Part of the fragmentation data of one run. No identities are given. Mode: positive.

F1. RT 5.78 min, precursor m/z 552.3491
++++ (50-100%) | 273.1324 / 409.2897
+++ (20-50%) | 153.1264 / 181.1572 / 211.1313 / 219.0148 / 239.1613 / 313.0893 / 325.2005 / 340.3228 / 341.3151 / 357.1849 / 385.2145
++ (5-20%) | 488.3086

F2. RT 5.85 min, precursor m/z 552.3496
++++ (50-100%) | 211.1318 / 409.2928
+++ (20-50%) | 239.1642 / 245.0303 / 263.0391 / 273.1388 / 305.1219 / 357.1891
++ (5-20%) | 85.0273 / 295.1591 / 317.1341 / 385.2205 / 409.1800 / 410.3017

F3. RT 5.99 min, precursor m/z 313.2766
++++ (50-100%) | 311.1827
+++ (20-50%) | 130.9349 / 146.0550 / 162.0984 / 175.0572 / 186.0514 / 187.0613 / 188.0630 / 189.0717 / 202.0842 / 226.1396 / 258.0652 / 258.2085 / 296.3344

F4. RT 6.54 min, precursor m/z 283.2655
++++ (50-100%) | 226.0963
+++ (20-50%) | 119.0873 / 174.0539 / 175.0639 / 186.0533 / 227.0981
++ (5-20%) | 67.0548 / 107.0591 / 120.0579 / 146.0513 / 188.0802 / 198.8358 / 209.1033 / 266.1287

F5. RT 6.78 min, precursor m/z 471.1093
++++ (50-100%) | 172.1156
+++ (20-50%) | 116.0540
++ (5-20%) | 135.1112 / 172.0340 / 174.1052 / 197.1327 / 268.1157 / 288.0313 / 340.1183 / 368.3530 / 451.3757 / 455.4091 / 468.3654 / 469.2998

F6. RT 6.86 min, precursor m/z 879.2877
++++ (50-100%) | 471.1085 / 473.1048
+++ (20-50%) | 172.1159 / 472.1089
++ (5-20%) | 116.0531 / 286.0368 / 474.1095
+ (0-5%) | 128.1417 / 173.1191 / 288.0330 / 472.2344 / 475.1079

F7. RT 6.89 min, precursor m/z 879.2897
++++ (50-100%) | 471.1079
+++ (20-50%) | 172.1165 / 472.1103 / 473.1058
++ (5-20%) | 116.0559 / 474.1151
+ (0-5%) | 128.1451 / 173.1195 / 213.1153 / 270.0197 / 286.0332 / 305.1888 / 475.1127 / 483.3839

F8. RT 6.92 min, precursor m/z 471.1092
++++ (50-100%) | 172.1160
+++ (20-50%) | 116.0576
++ (5-20%) | 147.1166 / 187.1144 / 211.0810 / 245.1561 / 254.0985 / 287.0384 / 339.2365 / 368.2053 / 375.0371 / 429.3068 / 450.1972 / 469.3508

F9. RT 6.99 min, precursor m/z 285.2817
++++ (50-100%) | 175.0630 / 186.0562
+++ (20-50%) | 188.0691 / 202.0892
++ (5-20%) | 146.0596 / 147.0655 / 174.0573 / 184.0830 / 185.0884 / 187.0534 / 189.0837 / 199.1025 / 200.0765 / 201.0771

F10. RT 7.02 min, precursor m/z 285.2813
++++ (50-100%) | 175.0602 / 186.0574
+++ (20-50%) | 188.0692 / 189.0747
++ (5-20%) | 115.0514 / 146.0544 / 161.9205 / 174.0532 / 176.0698 / 187.0640 / 200.0665 / 201.0823 / 202.0850 / 214.0920

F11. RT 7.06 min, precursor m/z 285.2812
++++ (50-100%) | 186.0557
+++ (20-50%) | 175.0617
++ (5-20%) | 133.0512 / 147.0644 / 159.0753 / 172.0722 / 174.0564 / 184.0745 / 188.0658 / 200.0699 / 201.0798 / 202.0855 / 212.1093 / 214.0819

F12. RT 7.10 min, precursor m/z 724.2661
++++ (50-100%) | 683.2338
+++ (20-50%) | 684.2380 / 685.2325
++ (5-20%) | 359.0504 / 361.0382 / 399.0792 / 415.1074 / 627.1646 / 667.1992 / 668.2106 / 686.2351
+ (0-5%) | 333.0268 / 349.0581 / 433.1113

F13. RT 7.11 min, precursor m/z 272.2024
++++ (50-100%) | 272.2011
+++ (20-50%) | 159.0694 / 184.0758 / 270.1836
++ (5-20%) | 163.1229 / 168.0852 / 173.0746 / 175.0561 / 182.0999 / 183.0645 / 185.0812 / 187.1053 / 189.0722 / 198.1355

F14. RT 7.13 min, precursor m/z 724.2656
++++ (50-100%) | 683.2329
+++ (20-50%) | 684.2369 / 685.2328
++ (5-20%) | 279.1220 / 359.0521 / 433.1189 / 667.1995 / 668.1962 / 669.2213 / 686.2291
+ (0-5%) | 238.9484 / 315.0829 / 415.1118 / 417.1051

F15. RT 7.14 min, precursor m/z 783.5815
++++ (50-100%) | 393.2977 / 413.2675
+++ (20-50%) | 394.3022
++ (5-20%) | 414.2726
+ (0-5%) | 161.1025 / 189.0200 / 281.1811 / 301.1451 / 314.2052 / 403.0329 / 415.2632 / 456.9304 / 533.9829 / 621.5564

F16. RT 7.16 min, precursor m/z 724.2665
++++ (50-100%) | 683.2332
+++ (20-50%) | 667.1978 / 684.2312 / 685.2292
++ (5-20%) | 333.0301 / 415.1079 / 668.2058 / 669.2004 / 686.2380
+ (0-5%) | 260.1660 / 359.0371 / 361.0446 / 399.0726 / 627.1733

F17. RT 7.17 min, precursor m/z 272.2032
++++ (50-100%) | 184.0737 / 272.2016
+++ (20-50%) | 159.0663 / 172.0737 / 270.1870
++ (5-20%) | 130.0629 / 146.0743 / 173.0796 / 174.0957 / 185.0838 / 186.0579
+ (0-5%) | 175.0642 / 183.1073 / 199.1053

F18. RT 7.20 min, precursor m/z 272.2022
++++ (50-100%) | 270.1837 / 272.1997
+++ (20-50%) | 159.0681 / 172.0721 / 184.0753
++ (5-20%) | 161.0776 / 168.0824 / 169.0825 / 185.0814 / 186.0879 / 188.0741 / 212.1094
+ (0-5%) | 160.0842 / 170.0657

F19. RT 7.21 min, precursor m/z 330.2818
++++ (50-100%) | 314.2447
+++ (20-50%) | 174.0369 / 230.1526 / 231.1622 / 257.1856 / 300.2397 / 315.2575 / 316.2669 / 328.2628
++ (5-20%) | 175.0558 / 234.0952 / 244.1782 / 312.2238 / 312.3088

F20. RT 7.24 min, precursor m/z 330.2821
++++ (50-100%) | 315.2581 / 328.2514
+++ (20-50%) | 91.0571 / 140.0067 / 174.0537 / 175.0558 / 231.1496 / 240.2932 / 245.0255 / 300.2396 / 312.2411 / 314.2357 / 316.2524 / 327.2509

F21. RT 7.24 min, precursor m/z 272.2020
++++ (50-100%) | 272.2014
+++ (20-50%) | 159.0655 / 184.0764 / 185.0813 / 270.1857
++ (5-20%) | 160.0706 / 172.0734 / 173.0786
+ (0-5%) | 174.0453 / 175.0610 / 186.0966 / 189.0806 / 198.0993 / 253.1637

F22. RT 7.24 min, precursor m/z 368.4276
++++ (50-100%) | 368.4239
++ (5-20%) | 268.2641
+ (0-5%) | 257.1957 / 270.1217 / 324.3208 / 340.3162

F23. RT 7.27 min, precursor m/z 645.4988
++++ (50-100%) | 645.4982
++ (5-20%) | 156.1094 / 243.0940 / 260.1611 / 272.1478 / 274.1915 / 360.3215 / 364.1429 / 380.3008 / 473.1067 / 473.2813 / 538.3799 / 602.5069 / 607.4296

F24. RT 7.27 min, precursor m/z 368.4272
++++ (50-100%) | 368.4262
++ (5-20%) | 175.0645 / 268.2637 / 272.1898 / 325.3238
+ (0-5%) | 93.0753 / 111.1154 / 188.0743 / 201.0169 / 263.2316 / 269.2638 / 305.1305 / 324.3230

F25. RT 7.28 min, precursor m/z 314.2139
++++ (50-100%) | 314.2102
+++ (20-50%) | 175.0576 / 188.0703
++ (5-20%) | 146.0591 / 147.0622 / 148.0442 / 172.0704 / 174.0540 / 185.0794 / 186.0605 / 187.0530 / 197.0871 / 214.1196 / 312.3560

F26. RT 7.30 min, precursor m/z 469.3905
++++ (50-100%) | 469.3852
++ (5-20%) | 172.1170
+ (0-5%) | 116.0554 / 173.1218 / 253.0424 / 286.0368 / 299.1808 / 302.0431 / 311.2963 / 389.3284 / 424.3940 / 429.3119 / 431.3423 / 466.4268

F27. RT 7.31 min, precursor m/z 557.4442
++++ (50-100%) | 557.4374
++ (5-20%) | 288.1941
+ (0-5%) | 124.0841 / 162.0663 / 230.1239 / 254.1590 / 274.1494 / 302.1761 / 313.1096 / 370.3236 / 385.1641 / 454.3036 / 554.8826 / 555.4570

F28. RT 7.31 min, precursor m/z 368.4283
++++ (50-100%) | 368.4258
++ (5-20%) | 201.9669 / 268.2607 / 292.1228 / 324.3230
+ (0-5%) | 206.0180 / 207.0982 / 228.1460 / 243.0842 / 259.2447 / 345.0720

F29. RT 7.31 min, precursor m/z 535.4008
++++ (50-100%) | 535.3939
++ (5-20%) | 223.1313 / 257.1758 / 275.1106 / 331.1372 / 356.3038 / 408.7959 / 413.8116 / 465.3885 / 491.3442 / 496.3018 / 531.3926 / 532.3675 / 533.3687

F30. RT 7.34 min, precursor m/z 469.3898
++++ (50-100%) | 116.0523 / 172.1120
++ (5-20%) | 119.0866 / 128.1416 / 134.0745 / 161.1335 / 173.1262 / 204.0817 / 219.2183 / 285.2225 / 297.1867 / 381.2935 / 426.3369 / 449.0176

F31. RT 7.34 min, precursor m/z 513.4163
++++ (50-100%) | 172.1122
+++ (20-50%) | 121.1052 / 122.1033 / 123.1196 / 179.0666 / 286.0305 / 341.3148 / 471.1037 / 473.1140 / 475.3051 / 510.3323
++ (5-20%) | 176.0684 / 275.2463 / 494.3834

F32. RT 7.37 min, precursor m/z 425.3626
++++ (50-100%) | 423.3216
++ (5-20%) | 407.2844 / 408.3007
+ (0-5%) | 143.0845 / 152.1517 / 174.0610 / 191.1359 / 302.2844 / 309.2840 / 351.2297 / 365.2477 / 391.2873 / 393.3097 / 422.9242

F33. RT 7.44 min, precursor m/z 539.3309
++++ (50-100%) | 497.2762
+++ (20-50%) | 498.2824
++ (5-20%) | 272.1993 / 441.2265 / 442.2250 / 499.2863 / 537.3965
+ (0-5%) | 186.0946 / 285.1909 / 288.1913 / 385.1442 / 441.3798 / 536.3832 / 537.6240

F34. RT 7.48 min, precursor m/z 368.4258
++++ (50-100%) | 368.4217
++ (5-20%) | 85.1006 / 284.2915 / 324.3064
+ (0-5%) | 81.0806 / 144.1015 / 149.1255 / 214.1570 / 366.4000

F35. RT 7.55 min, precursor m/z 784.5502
++++ (50-100%) | 122.0976
++ (5-20%) | 123.0942 / 124.0855 / 607.3829
+ (0-5%) | 204.0916 / 439.1924 / 453.2838 / 454.3022 / 495.2549 / 496.3159 / 551.3314 / 552.3412 / 608.4653 / 664.4661

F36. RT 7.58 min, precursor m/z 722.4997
++++ (50-100%) | 495.2647 / 685.4396
+++ (20-50%) | 439.2061 / 551.3347 / 607.3927 / 608.4030
++ (5-20%) | 440.2086 / 496.2750 / 552.3196 / 623.7842 / 633.1639 / 663.4532 / 664.4678 / 686.4337

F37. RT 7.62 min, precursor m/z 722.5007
++++ (50-100%) | 685.4404
+++ (20-50%) | 495.2655 / 551.3339 / 607.3934
++ (5-20%) | 383.1539 / 439.2027 / 440.2098 / 496.2771 / 552.3264 / 608.3907 / 663.4545 / 686.4524
+ (0-5%) | 251.0500 / 665.4343

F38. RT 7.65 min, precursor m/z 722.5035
++++ (50-100%) | 685.4373
+++ (20-50%) | 439.2061 / 495.2693 / 551.3282 / 607.3952
++ (5-20%) | 383.1474 / 552.3486 / 608.3955 / 686.4402
+ (0-5%) | 440.2148 / 496.2578 / 664.4676 / 698.4540 / 722.5078

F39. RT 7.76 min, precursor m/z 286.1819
++++ (50-100%) | 175.0579 / 186.0516
+++ (20-50%) | 146.0583 / 188.0670 / 189.0675
++ (5-20%) | 90.9777 / 156.0847 / 158.0577 / 160.0755 / 172.0786 / 198.0806 / 201.0791 / 226.1274 / 284.2224

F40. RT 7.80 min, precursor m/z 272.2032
++++ (50-100%) | 130.0680 / 159.0692 / 172.0807 / 175.0634 / 184.0739 / 186.0855 / 270.1836
+++ (20-50%) | 133.1095 / 161.0445 / 173.0864 / 176.0769 / 185.0782 / 198.0894 / 240.2290

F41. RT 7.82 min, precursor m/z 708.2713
++++ (50-100%) | 667.2313
+++ (20-50%) | 668.2338 / 669.2297
++ (5-20%) | 299.0264 / 317.0332 / 333.0449 / 383.0836 / 433.1171 / 463.0548 / 651.2098 / 652.2135 / 667.7482 / 670.2296 / 671.2214

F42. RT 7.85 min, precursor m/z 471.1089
++++ (50-100%) | 172.1146
++ (5-20%) | 90.9773 / 116.0496 / 128.1411 / 173.1202 / 192.1856 / 202.8537 / 206.0709 / 286.0403 / 288.0381 / 386.1993 / 419.3626 / 469.3509 / 471.1019

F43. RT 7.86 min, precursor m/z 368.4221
++++ (50-100%) | 368.4178
+++ (20-50%) | 324.3250
++ (5-20%) | 114.0970 / 122.0959 / 158.9639
+ (0-5%) | 189.0966 / 313.3434 / 325.3140

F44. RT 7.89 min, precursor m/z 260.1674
++++ (50-100%) | 147.0700 / 175.0638 / 176.0636 / 188.0695 / 258.1644
+++ (20-50%) | 146.0542 / 163.0597 / 174.0520 / 186.0541

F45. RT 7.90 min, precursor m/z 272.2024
++++ (50-100%) | 272.1989
+++ (20-50%) | 159.0637 / 184.0724
++ (5-20%) | 147.0606 / 158.0568 / 160.0693 / 172.0697 / 173.0819 / 175.0541 / 185.0731 / 188.0722 / 257.1422 / 270.1814 / 270.2930

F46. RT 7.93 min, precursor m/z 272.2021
++++ (50-100%) | 159.0672 / 160.0667 / 168.0752 / 172.0711 / 184.0738 / 187.0773 / 270.1792
+++ (20-50%) | 88.1067 / 130.0602 / 134.9982 / 146.0656 / 185.0830 / 186.1117 / 212.0983

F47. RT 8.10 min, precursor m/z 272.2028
++++ (50-100%) | 272.2005
+++ (20-50%) | 159.0648 / 270.1856
++ (5-20%) | 132.0761 / 160.0725 / 172.0771 / 175.0569 / 184.0758 / 185.0819 / 186.0603 / 186.1397 / 188.0704 / 202.1219 / 255.1977

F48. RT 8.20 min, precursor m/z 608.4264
++++ (50-100%) | 608.4209
+ (0-5%) | 215.1276 / 314.2038 / 326.2137 / 342.2353 / 343.2738 / 420.1623 / 476.3137 / 533.3768 / 543.4042 / 560.3541 / 605.0742 / 605.4088 / 606.4196

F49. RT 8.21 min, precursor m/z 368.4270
++++ (50-100%) | 81.0747 / 142.9405 / 200.2130 / 240.2299 / 268.2601 / 302.1864 / 324.3233 / 325.3279

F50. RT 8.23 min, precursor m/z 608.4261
++++ (50-100%) | 608.4202
++ (5-20%) | 90.9719 / 254.0669 / 258.0959 / 260.1788 / 314.2151 / 341.1513 / 363.1818 / 606.9257
+ (0-5%) | 354.4165 / 497.3945 / 606.4913

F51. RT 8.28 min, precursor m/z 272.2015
++++ (50-100%) | 270.1832 / 272.1981
+++ (20-50%) | 159.0683 / 172.0728 / 184.0772 / 185.0793
++ (5-20%) | 144.0860 / 147.0699 / 158.0921 / 168.0768 / 175.0644 / 186.0865 / 258.0452

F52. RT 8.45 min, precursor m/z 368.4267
++++ (50-100%) | 324.3275
++ (5-20%) | 109.1020 / 268.2526 / 269.2527 / 284.3090

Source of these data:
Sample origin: Pseudomonas aeruginosa
MS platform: microTOF LC
Study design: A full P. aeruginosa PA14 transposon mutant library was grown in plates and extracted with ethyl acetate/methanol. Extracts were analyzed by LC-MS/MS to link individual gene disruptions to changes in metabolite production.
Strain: PA14
Genotype: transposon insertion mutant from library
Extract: ethyl acetate/methanol
Title: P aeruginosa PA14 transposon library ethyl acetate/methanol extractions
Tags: proteomics
Accession: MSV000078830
